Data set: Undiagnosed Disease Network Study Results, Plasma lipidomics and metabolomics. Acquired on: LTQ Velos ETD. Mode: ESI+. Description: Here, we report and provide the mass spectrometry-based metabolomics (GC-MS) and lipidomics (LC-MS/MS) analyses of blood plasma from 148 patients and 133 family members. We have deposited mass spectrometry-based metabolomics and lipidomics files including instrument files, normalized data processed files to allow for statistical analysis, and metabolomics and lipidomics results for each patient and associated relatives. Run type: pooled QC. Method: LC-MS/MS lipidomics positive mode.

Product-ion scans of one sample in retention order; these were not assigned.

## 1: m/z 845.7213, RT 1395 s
[836.356, 999]; [837.170, 424]; [631.657, 367]; [815.855, 320]; [827.753, 315]; [630.640, 290]; [531.028, 193]; [816.714, 154]; [529.967, 139]; [607.473, 125]; [184.055, 115]; [522.159, 111]; [807.034, 83]; [786.420, 77]; [521.320, 73]; [753.752, 63]; [809.731, 62]; [662.693, 55]; [613.767, 49]; [460.288, 45]; [813.703, 40]; [612.752, 37]; [830.362, 36]; [807.739, 36]; [798.518, 34]; [754.727, 33]; [656.905, 33]; [674.442, 31]

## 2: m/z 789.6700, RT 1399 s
[184.037, 999]; [185.048, 201]; [771.715, 114]; [770.741, 113]; [186.009, 38]

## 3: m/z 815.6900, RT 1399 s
[184.058, 999]; [797.732, 276]; [185.041, 254]; [186.075, 86]; [796.786, 22]

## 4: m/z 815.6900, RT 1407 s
[184.042, 999]; [185.049, 257]; [797.739, 252]; [186.060, 83]; [796.929, 26]

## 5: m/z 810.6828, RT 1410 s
[184.074, 999]; [626.585, 648]; [627.590, 632]; [751.584, 233]; [750.579, 199]; [146.982, 168]; [264.269, 154]; [262.253, 42]; [125.000, 42]; [263.256, 35]; [278.284, 28]; [282.281, 28]; [283.265, 25]; [252.270, 23]; [185.077, 22]; [605.611, 21]

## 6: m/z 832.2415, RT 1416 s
[355.071, 999]; [221.085, 441]; [281.052, 415]; [299.062, 331]; [149.045, 306]; [341.018, 227]; [415.038, 220]; [285.010, 210]; [359.029, 200]; [225.043, 156]; [239.095, 138]; [400.986, 124]; [344.977, 76]; [267.000, 76]; [147.066, 61]; [429.089, 55]; [184.074, 54]; [207.033, 43]; [326.966, 41]; [167.056, 40]; [418.996, 39]; [489.056, 22]

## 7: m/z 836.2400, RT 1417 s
[652.602, 999]; [776.595, 338]; [653.606, 183]; [146.982, 129]; [357.069, 123]; [184.074, 82]; [777.597, 72]; [221.085, 62]; [149.045, 61]; [355.070, 55]; [356.071, 55]; [283.049, 53]; [301.059, 44]; [358.069, 42]; [281.051, 39]; [299.062, 32]; [223.081, 32]; [417.037, 31]; [359.066, 29]; [222.084, 27]; [343.016, 25]; [300.064, 24]; [225.044, 24]; [630.621, 22]; [282.053, 21]; [151.042, 21]; [361.027, 20]

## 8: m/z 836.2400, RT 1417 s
[776.695, 999]; [777.684, 482]; [357.082, 126]; [356.070, 64]; [652.705, 58]; [355.092, 56]; [358.064, 43]; [359.093, 38]; [283.094, 26]; [281.117, 21]

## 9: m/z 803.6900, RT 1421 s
[184.091, 999]; [784.703, 186]; [184.986, 166]; [785.733, 81]; [185.997, 27]

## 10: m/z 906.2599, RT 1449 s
[355.071, 999]; [341.019, 749]; [221.085, 701]; [359.029, 651]; [281.052, 476]; [149.045, 461]; [299.062, 376]; [225.043, 365]; [429.090, 309]; [285.010, 279]; [239.095, 230]; [184.074, 228]; [415.037, 192]; [400.986, 175]; [267.000, 112]; [147.066, 98]; [344.978, 90]; [207.033, 90]; [418.997, 70]; [167.056, 60]; [475.005, 50]; [295.103, 46]; [326.966, 44]; [209.012, 30]; [489.057, 27]; [324.987, 26]

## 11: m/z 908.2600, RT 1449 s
[355.071, 999]; [221.085, 959]; [341.018, 737]; [149.045, 729]; [359.029, 679]; [357.068, 574]; [281.051, 546]; [225.043, 523]; [356.071, 499]; [299.062, 435]; [361.027, 402]; [343.017, 379]; [285.010, 343]; [239.095, 339]; [342.019, 322]; [360.029, 278]; [429.089, 256]; [222.085, 232]; [283.049, 206]; [431.089, 186]; [400.985, 172]; [282.053, 172]; [300.064, 164]; [223.081, 158]; [301.058, 154]; [147.066, 153]; [287.008, 138]; [207.033, 135]

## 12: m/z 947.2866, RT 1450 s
[815.765, 999]; [708.539, 89]; [928.842, 65]; [886.777, 55]; [887.732, 45]; [930.030, 42]; [709.584, 29]; [837.775, 24]

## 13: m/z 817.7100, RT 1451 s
[184.059, 999]; [185.066, 285]; [799.836, 281]; [186.061, 93]; [799.167, 27]

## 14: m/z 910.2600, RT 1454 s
[221.085, 999]; [357.069, 998]; [149.045, 990]; [343.016, 794]; [355.070, 778]; [361.026, 680]; [356.071, 606]; [341.019, 574]; [225.043, 510]; [281.052, 505]; [184.074, 474]; [342.019, 431]; [239.096, 405]; [358.068, 402]; [222.084, 398]; [283.048, 377]; [359.031, 376]; [431.088, 359]; [299.063, 336]; [301.060, 328]; [223.080, 326]; [360.031, 314]; [285.010, 300]; [300.062, 291]; [227.040, 281]; [402.982, 274]; [282.051, 254]; [287.009, 248]

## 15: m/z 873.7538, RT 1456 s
[184.074, 999]; [654.610, 198]; [655.626, 162]; [185.077, 148]; [778.611, 142]; [635.389, 140]; [599.436, 107]; [672.531, 98]; [267.999, 79]; [212.005, 76]; [633.404, 74]; [656.174, 74]; [855.330, 72]; [496.983, 70]; [634.403, 70]; [497.542, 68]; [526.331, 66]; [812.608, 63]; [94.037, 62]; [150.110, 62]; [153.845, 62]; [766.874, 62]; [242.955, 60]; [860.458, 59]; [698.933, 59]; [350.169, 57]; [159.828, 55]; [124.965, 53]

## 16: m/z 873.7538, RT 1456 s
[873.764, 999]; [837.761, 489]; [855.735, 454]; [838.762, 342]; [635.501, 320]; [855.036, 241]; [856.685, 217]; [815.696, 164]; [690.656, 159]; [814.759, 122]; [813.902, 121]; [844.175, 120]; [864.433, 102]; [599.447, 91]; [689.995, 89]; [600.507, 85]; [633.183, 65]; [743.283, 59]; [614.723, 54]; [615.475, 52]; [613.512, 46]; [634.507, 46]; [705.596, 38]; [839.704, 36]; [781.973, 36]; [540.403, 34]; [590.611, 33]; [812.695, 32]

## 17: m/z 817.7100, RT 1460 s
[184.074, 999]; [799.774, 300]; [185.052, 252]; [186.074, 91]; [798.862, 40]

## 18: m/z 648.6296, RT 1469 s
[630.702, 999]; [631.656, 29]

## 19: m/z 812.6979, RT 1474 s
[184.074, 999]; [264.269, 109]; [185.077, 70]; [339.291, 47]; [125.000, 32]; [753.749, 22]

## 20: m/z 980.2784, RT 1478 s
[281.052, 999]; [355.071, 963]; [221.085, 928]; [341.019, 927]; [299.062, 820]; [359.029, 790]; [149.045, 779]; [225.044, 589]; [415.038, 490]; [285.010, 368]; [239.095, 324]; [429.090, 270]; [400.985, 205]; [344.977, 185]; [147.066, 147]; [207.033, 134]; [267.000, 132]; [167.056, 114]; [326.967, 113]; [475.004, 90]; [418.995, 67]; [209.012, 58]; [295.103, 53]; [324.987, 49]; [460.955, 30]; [223.064, 27]; [227.022, 23]; [503.108, 22]

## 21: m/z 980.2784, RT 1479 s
[429.087, 999]; [503.131, 792]; [281.050, 563]; [355.073, 443]; [341.042, 289]; [299.028, 190]; [415.147, 100]; [266.997, 84]; [359.000, 76]; [963.327, 67]; [324.959, 61]; [221.056, 44]; [248.949, 38]; [264.998, 34]; [369.099, 32]; [285.024, 32]; [429.769, 31]; [295.041, 26]; [283.086, 25]; [269.001, 22]; [327.019, 21]

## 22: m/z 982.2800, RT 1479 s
[221.085, 999]; [149.045, 871]; [281.052, 867]; [299.062, 791]; [341.019, 733]; [355.070, 696]; [359.029, 671]; [225.043, 548]; [342.018, 328]; [300.063, 315]; [360.030, 309]; [239.094, 300]; [415.036, 289]; [282.051, 283]; [343.016, 276]; [357.068, 274]; [361.027, 244]; [356.071, 237]; [417.035, 235]; [285.010, 208]; [222.085, 196]; [283.050, 189]; [416.037, 172]; [147.066, 171]; [167.056, 163]; [223.082, 161]; [226.043, 159]; [301.059, 156]

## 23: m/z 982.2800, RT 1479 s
[429.105, 999]; [505.093, 823]; [431.097, 808]; [430.100, 712]; [281.051, 702]; [503.116, 665]; [355.077, 548]; [504.152, 545]; [340.974, 450]; [282.061, 371]; [283.124, 366]; [299.017, 339]; [357.026, 282]; [356.087, 269]; [343.017, 199]; [965.172, 181]; [341.980, 158]; [267.030, 143]; [415.165, 125]; [300.134, 97]; [358.952, 95]; [327.022, 89]; [221.215, 85]; [301.057, 84]; [324.980, 70]; [326.034, 64]; [269.065, 58]; [416.067, 58]

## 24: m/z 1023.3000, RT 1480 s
[1005.022, 999]; [964.860, 699]; [665.753, 510]; [1006.222, 440]; [935.724, 421]; [952.721, 350]; [893.956, 333]; [976.547, 332]; [988.577, 298]; [791.047, 262]; [412.443, 260]; [869.608, 252]; [902.958, 221]; [938.419, 220]; [986.559, 212]; [852.801, 209]; [963.044, 198]; [802.901, 192]; [781.606, 191]; [1001.639, 187]; [1011.561, 186]; [962.086, 184]; [870.551, 178]; [993.052, 175]; [862.795, 173]; [447.364, 173]; [1007.068, 173]; [640.416, 158]

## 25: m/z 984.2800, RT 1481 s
[431.086, 999]; [505.073, 774]; [280.998, 639]; [283.008, 604]; [429.128, 487]; [430.048, 481]; [282.006, 396]; [432.104, 382]; [357.070, 367]; [506.109, 354]; [433.137, 340]; [342.974, 327]; [507.171, 322]; [504.067, 319]; [355.042, 315]; [503.105, 288]; [356.045, 237]; [359.130, 190]; [299.078, 183]; [340.973, 181]; [342.066, 158]; [361.018, 148]; [300.996, 135]; [967.378, 135]; [358.163, 132]; [284.060, 110]; [300.010, 103]; [266.987, 89]

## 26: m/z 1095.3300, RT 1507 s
[1077.835, 999]; [1076.979, 988]; [1076.040, 964]; [1034.633, 621]; [982.424, 479]; [1059.212, 458]; [1010.673, 434]; [332.365, 416]; [1008.032, 401]; [849.793, 377]; [948.707, 338]; [1037.976, 328]; [813.915, 323]; [1068.309, 316]; [752.866, 272]; [923.855, 268]; [1051.527, 267]; [972.987, 255]; [973.994, 255]; [936.600, 250]; [662.560, 249]; [1037.131, 247]; [850.678, 228]; [572.597, 218]; [575.708, 207]; [603.800, 205]; [979.882, 201]; [855.975, 201]

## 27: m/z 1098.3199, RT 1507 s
[1080.976, 999]; [1038.985, 822]; [1037.977, 671]; [1080.087, 563]; [1040.044, 483]; [1010.269, 429]; [1062.706, 418]; [1013.768, 405]; [445.441, 336]; [923.873, 297]; [866.901, 295]; [1022.223, 294]; [774.602, 289]; [1035.650, 246]; [925.776, 245]; [788.564, 234]; [1008.962, 228]; [669.372, 218]; [837.768, 216]; [677.608, 203]; [1054.126, 189]; [912.072, 184]; [908.011, 180]; [776.834, 179]; [941.947, 174]; [775.633, 172]; [765.658, 168]; [1036.356, 166]

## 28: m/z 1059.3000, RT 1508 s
[149.045, 999]; [221.085, 994]; [357.069, 803]; [355.071, 638]; [225.043, 621]; [281.052, 601]; [356.071, 581]; [299.062, 546]; [283.049, 497]; [222.085, 490]; [301.060, 476]; [223.081, 458]; [358.068, 458]; [282.053, 441]; [343.016, 434]; [300.063, 400]; [361.027, 399]; [342.018, 322]; [341.017, 321]; [285.010, 314]; [227.039, 311]; [151.042, 293]; [359.032, 290]; [239.096, 284]; [287.008, 282]; [360.030, 273]; [362.028, 270]; [226.044, 263]

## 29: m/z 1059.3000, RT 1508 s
[357.086, 999]; [356.068, 688]; [355.107, 671]; [358.099, 552]; [431.115, 447]; [505.133, 348]; [281.051, 342]; [283.049, 341]; [506.133, 327]; [430.136, 317]; [432.127, 315]; [359.049, 257]; [282.061, 250]; [507.147, 201]; [504.160, 198]; [429.147, 195]; [343.049, 159]; [433.161, 156]; [285.012, 152]; [268.931, 146]; [266.864, 141]; [503.100, 129]; [1042.403, 128]; [284.027, 126]; [1041.645, 119]; [341.008, 118]; [299.006, 116]; [342.094, 111]

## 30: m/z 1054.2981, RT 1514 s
[221.085, 999]; [355.071, 942]; [149.045, 804]; [281.052, 758]; [299.062, 716]; [359.029, 560]; [225.043, 556]; [341.019, 536]; [356.071, 428]; [285.010, 408]; [239.095, 347]; [282.051, 309]; [415.036, 301]; [360.028, 251]; [300.064, 234]; [342.019, 219]; [222.085, 196]; [147.066, 183]; [184.074, 183]; [267.000, 177]; [207.033, 175]; [344.978, 162]; [416.038, 161]; [400.986, 158]; [429.092, 106]; [401.988, 104]; [167.055, 95]; [226.046, 89]

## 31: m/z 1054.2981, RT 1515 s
[355.071, 999]; [221.085, 761]; [281.052, 651]; [299.062, 624]; [149.045, 611]; [341.018, 462]; [225.043, 444]; [359.030, 429]; [285.009, 325]; [415.037, 304]; [239.096, 247]; [184.074, 178]; [147.066, 153]; [266.998, 149]; [344.975, 135]; [400.986, 134]; [207.033, 117]; [429.092, 111]; [167.056, 84]; [326.968, 68]; [475.007, 48]; [268.972, 44]; [295.101, 41]; [283.029, 40]; [723.407, 38]; [795.038, 38]; [252.138, 38]; [368.345, 37]

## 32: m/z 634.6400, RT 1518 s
[265.272, 999]; [264.269, 879]; [266.282, 266]; [283.283, 250]; [282.280, 229]; [616.640, 198]; [253.273, 130]; [368.390, 129]; [252.269, 121]; [284.288, 55]; [634.647, 51]; [615.628, 47]; [369.393, 46]; [254.276, 28]

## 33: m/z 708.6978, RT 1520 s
[650.632, 999]; [690.659, 623]; [632.622, 534]; [691.618, 225]; [663.606, 203]; [649.749, 103]; [648.433, 102]; [662.744, 102]; [673.673, 85]; [672.775, 83]; [411.368, 70]; [523.581, 69]; [689.622, 69]; [435.302, 67]; [437.432, 66]; [608.473, 55]; [681.688, 55]; [660.711, 54]; [651.677, 51]; [323.277, 48]; [654.748, 46]; [506.154, 44]; [623.432, 44]; [452.141, 44]; [325.268, 43]; [311.298, 42]; [652.561, 42]; [581.699, 39]

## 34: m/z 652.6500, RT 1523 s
[634.650, 999]; [311.295, 357]; [297.279, 331]; [298.311, 238]; [280.300, 125]; [354.374, 122]; [284.296, 112]; [616.639, 61]; [283.264, 60]; [368.389, 59]; [133.087, 45]; [266.285, 42]; [268.299, 36]; [316.323, 36]; [282.315, 33]; [95.085, 30]; [325.310, 22]; [109.102, 21]; [309.279, 21]; [301.293, 21]; [302.307, 20]

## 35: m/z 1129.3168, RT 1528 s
[221.085, 999]; [149.045, 898]; [355.071, 893]; [281.052, 761]; [225.043, 730]; [341.019, 640]; [359.029, 621]; [299.063, 599]; [285.010, 406]; [239.095, 398]; [356.072, 307]; [357.068, 293]; [342.018, 231]; [207.033, 207]; [429.089, 198]; [343.017, 198]; [415.038, 196]; [300.063, 193]; [360.030, 191]; [282.052, 190]; [222.085, 177]; [400.986, 176]; [361.027, 176]; [266.999, 175]; [147.066, 174]; [286.011, 161]; [416.038, 139]; [223.082, 136]

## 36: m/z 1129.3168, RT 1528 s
[221.085, 999]; [355.071, 909]; [281.051, 745]; [225.043, 727]; [149.045, 715]; [341.019, 670]; [299.062, 643]; [359.029, 623]; [285.010, 453]; [356.071, 440]; [239.096, 357]; [415.038, 259]; [360.030, 247]; [282.052, 240]; [342.019, 236]; [222.085, 204]; [300.063, 189]; [400.986, 189]; [344.977, 186]; [267.000, 168]; [207.033, 154]; [147.066, 152]; [226.044, 147]; [416.037, 140]; [429.089, 137]; [286.011, 129]; [326.967, 109]; [401.985, 99]

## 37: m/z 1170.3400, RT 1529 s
[1152.341, 999]; [1143.570, 382]; [1046.014, 216]; [994.036, 216]; [1153.236, 208]; [1110.893, 192]; [824.115, 159]; [773.647, 157]; [1039.170, 147]; [870.693, 140]; [804.583, 137]; [1108.366, 135]; [889.129, 124]; [988.396, 123]; [906.719, 114]; [925.463, 113]; [1034.868, 110]; [1051.896, 105]; [850.998, 104]; [1139.212, 103]; [1036.859, 98]; [1144.582, 96]; [1112.254, 95]; [539.518, 94]; [618.444, 90]; [1119.642, 78]; [523.207, 74]; [711.644, 73]

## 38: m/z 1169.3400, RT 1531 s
[1110.158, 999]; [1152.068, 706]; [1151.038, 642]; [1111.168, 511]; [1109.210, 486]; [1138.336, 442]; [983.120, 392]; [438.422, 389]; [477.022, 367]; [881.093, 356]; [1095.222, 311]; [1084.689, 305]; [793.599, 272]; [1051.820, 240]; [1091.161, 215]; [921.125, 208]; [809.881, 198]; [691.789, 196]; [701.853, 189]; [940.436, 188]; [1055.286, 172]; [550.099, 163]; [1078.141, 163]; [1132.381, 161]; [834.683, 150]; [1137.178, 145]; [461.118, 143]; [1025.844, 135]

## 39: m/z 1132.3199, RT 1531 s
[149.045, 999]; [221.085, 862]; [225.043, 691]; [355.071, 628]; [357.068, 581]; [299.062, 552]; [281.051, 539]; [341.018, 452]; [361.028, 410]; [343.016, 396]; [359.030, 379]; [285.009, 366]; [356.072, 353]; [239.095, 340]; [342.019, 325]; [222.086, 307]; [283.049, 292]; [223.081, 291]; [282.052, 287]; [360.031, 273]; [300.061, 259]; [227.040, 255]; [301.061, 232]; [417.034, 218]; [286.010, 215]; [287.007, 215]; [151.042, 187]; [147.066, 173]

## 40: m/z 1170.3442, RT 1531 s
[1154.882, 999]; [1058.225, 495]; [1112.083, 347]; [937.744, 336]; [869.731, 324]; [1154.024, 309]; [859.093, 289]; [1131.953, 270]; [1082.117, 259]; [723.344, 256]; [1130.612, 256]; [1083.905, 250]; [902.627, 240]; [506.538, 223]; [924.860, 212]; [986.329, 205]; [457.258, 202]; [1087.567, 198]; [801.886, 178]; [668.322, 177]; [1150.469, 166]; [1140.959, 164]; [833.784, 162]; [911.206, 157]; [944.037, 155]; [727.760, 154]; [1146.237, 147]; [399.174, 146]

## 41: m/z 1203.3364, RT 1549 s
[221.085, 999]; [149.045, 896]; [281.051, 892]; [355.071, 800]; [359.029, 781]; [225.044, 769]; [299.062, 757]; [341.019, 599]; [239.095, 399]; [285.011, 371]; [342.019, 335]; [356.072, 306]; [415.038, 280]; [282.052, 263]; [207.032, 225]; [222.086, 223]; [360.032, 206]; [266.999, 193]; [400.984, 183]; [344.977, 179]; [429.089, 178]; [300.062, 176]; [286.010, 170]; [416.033, 139]; [147.066, 132]; [326.966, 130]; [226.042, 120]; [401.985, 117]

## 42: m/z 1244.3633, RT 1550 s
[1227.032, 999]; [1228.149, 373]; [1160.862, 287]; [896.601, 266]; [1185.762, 238]; [1216.321, 213]; [829.711, 173]; [928.807, 166]; [1040.141, 150]; [983.380, 145]; [1033.549, 137]; [1208.162, 134]; [943.201, 133]; [888.358, 129]; [1212.908, 129]; [1233.555, 125]; [1122.211, 112]; [1048.876, 112]; [1167.014, 111]; [1047.213, 105]; [1073.726, 97]; [1201.176, 90]; [1203.447, 79]; [883.362, 77]; [1209.393, 75]; [1072.624, 72]; [918.013, 72]; [1192.502, 69]

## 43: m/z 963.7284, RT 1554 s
[655.580, 999]; [291.256, 243]; [945.803, 240]; [347.287, 173]; [946.813, 38]; [329.273, 24]

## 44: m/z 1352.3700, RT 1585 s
[429.070, 999]; [355.035, 755]; [356.030, 432]; [430.117, 396]; [431.122, 385]; [503.094, 384]; [341.066, 355]; [357.058, 258]; [281.093, 243]; [324.949, 201]; [505.090, 178]; [504.129, 169]; [342.007, 146]; [326.979, 136]; [359.001, 118]; [415.070, 115]; [282.077, 97]; [343.064, 80]; [326.005, 67]; [283.214, 63]; [577.237, 63]; [1335.372, 62]; [360.092, 47]; [369.124, 44]; [1318.635, 43]; [1023.297, 42]; [370.163, 40]; [578.162, 39]

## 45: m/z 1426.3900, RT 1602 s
[429.116, 999]; [355.102, 930]; [503.121, 549]; [430.109, 430]; [356.091, 382]; [341.044, 380]; [431.218, 312]; [504.195, 251]; [505.146, 222]; [357.194, 198]; [324.963, 182]; [342.042, 142]; [327.065, 139]; [359.150, 93]; [577.159, 79]; [343.106, 78]; [326.128, 71]; [1393.072, 63]; [370.202, 59]; [415.063, 56]; [345.156, 54]; [327.986, 48]; [416.119, 45]; [1407.495, 41]; [1408.795, 37]; [369.158, 35]; [371.148, 35]; [360.278, 28]

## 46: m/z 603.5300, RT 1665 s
[603.536, 999]; [265.249, 555]; [320.279, 255]; [546.509, 227]; [528.519, 208]; [319.277, 200]; [263.248, 167]; [266.246, 149]; [339.313, 147]; [321.279, 136]; [264.289, 135]; [247.257, 134]; [529.486, 103]; [340.300, 84]; [135.089, 80]; [510.495, 70]; [149.158, 69]; [547.505, 67]; [584.562, 66]; [245.225, 63]; [246.238, 53]; [322.298, 42]; [338.316, 41]; [248.262, 39]; [177.179, 34]; [337.294, 33]; [175.209, 32]; [165.180, 31]

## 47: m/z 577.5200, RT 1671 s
[577.524, 999]; [265.253, 388]; [239.205, 205]; [313.296, 139]; [320.265, 130]; [319.274, 80]; [321.267, 77]; [263.219, 61]; [135.120, 57]; [314.310, 55]; [149.143, 46]; [503.512, 45]; [502.492, 34]; [246.260, 32]; [151.124, 32]; [137.112, 32]; [240.298, 31]; [123.092, 31]; [221.201, 31]; [163.140, 30]; [245.290, 29]; [165.191, 26]; [340.252, 24]; [121.087, 23]; [339.327, 22]; [177.156, 18]; [237.253, 15]; [175.164, 14]

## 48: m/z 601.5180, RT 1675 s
[339.301, 999]; [319.264, 780]; [337.293, 491]; [263.226, 480]; [265.237, 461]; [527.514, 459]; [545.502, 449]; [345.291, 252]; [245.205, 237]; [509.507, 168]; [583.477, 159]; [317.296, 155]; [247.251, 148]; [313.351, 131]; [341.398, 130]; [321.285, 126]; [175.129, 113]; [163.118, 112]; [149.116, 108]; [135.104, 102]; [289.221, 99]; [271.216, 81]; [177.141, 76]; [189.142, 74]; [301.309, 71]; [335.315, 70]; [161.173, 69]; [261.195, 68]

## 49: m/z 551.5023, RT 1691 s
[239.235, 999]; [221.197, 126]; [123.086, 117]; [137.089, 100]; [151.141, 71]; [165.111, 55]; [295.230, 31]; [297.296, 27]; [139.107, 26]; [211.180, 21]

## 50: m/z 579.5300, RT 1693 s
[265.314, 999]; [266.278, 918]; [240.272, 411]; [247.284, 254]; [248.287, 222]; [504.527, 189]; [322.318, 177]; [314.299, 167]; [313.323, 150]; [135.171, 143]; [321.291, 135]; [137.181, 103]; [149.167, 103]; [151.196, 96]; [267.263, 85]; [221.280, 72]; [136.172, 64]; [222.271, 53]; [163.197, 52]; [166.199, 47]; [150.194, 44]; [152.197, 40]; [522.528, 36]; [323.289, 30]; [177.217, 28]; [297.305, 28]; [505.527, 26]; [298.284, 26]

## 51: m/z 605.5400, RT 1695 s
[265.321, 999]; [266.285, 753]; [530.557, 264]; [247.312, 260]; [340.336, 213]; [248.305, 187]; [322.322, 171]; [321.330, 167]; [339.375, 165]; [267.266, 130]; [149.196, 103]; [341.355, 75]; [320.310, 71]; [531.562, 64]; [319.323, 59]; [548.574, 54]; [137.181, 49]; [150.173, 45]; [136.163, 42]; [323.317, 39]; [512.543, 37]; [177.231, 36]; [249.313, 33]; [342.348, 30]; [153.175, 28]; [586.617, 27]; [164.207, 27]; [324.364, 26]
